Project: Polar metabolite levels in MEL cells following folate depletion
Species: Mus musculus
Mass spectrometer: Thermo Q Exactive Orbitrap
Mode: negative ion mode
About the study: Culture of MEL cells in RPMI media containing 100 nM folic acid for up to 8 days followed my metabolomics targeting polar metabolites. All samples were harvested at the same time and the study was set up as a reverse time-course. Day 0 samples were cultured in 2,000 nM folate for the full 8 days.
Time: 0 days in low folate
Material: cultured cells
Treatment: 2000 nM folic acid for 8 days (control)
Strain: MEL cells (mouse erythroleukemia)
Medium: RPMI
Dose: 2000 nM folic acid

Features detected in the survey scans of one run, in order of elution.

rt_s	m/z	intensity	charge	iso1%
705	306.051	7.8e4	-	-
705	338.068	7.1e4	-	-
705	222.916	5.0e4	-	-
705	208.935	4.3e4	-	-
705	154.088	3.8e4	-	-
705	432.085	3.5e4	-	-
705	110.036	2.9e4	-	-
705	201.114	2.8e4	-	-
707	351.058	4.2e5	1	16
707	278.999	1.3e5	-	-
707	300.049	1.1e5	-	-
707	359.044	9.8e4	-	-
707	175.018	9.8e4	-	-
707	244.471	9.7e4	-	-
707	297.154	5.8e4	-	-
707	125.025	5.7e4	-	-
707	288.085	4.9e4	-	-
707	99.045	4.1e4	-	-
707	315.010	4.0e4	-	-
707	172.918	3.8e4	-	-
707	158.010	3.7e4	-	-
707	358.048	3.7e4	-	-
707	170.083	3.5e4	-	-
707	174.963	3.4e4	-	-
707	175.103	3.3e4	-	-
707	256.978	3.3e4	-	-
707	126.056	3.1e4	-	-
707	336.900	3.1e4	-	-
707	581.265	2.8e4	-	-
707	127.077	2.8e4	-	-
707	159.103	2.4e4	-	-
707	82.030	2.4e4	-	-
710	105.020	3.3e5	-	-
710	117.020	3.3e5	-	-
710	187.025	1.6e5	-	-
710	356.977	1.5e5	-	-
710	253.003	1.0e5	-	-
710	143.035	9.1e4	-	-
710	203.057	6.2e4	-	-
710	355.981	4.5e4	-	-
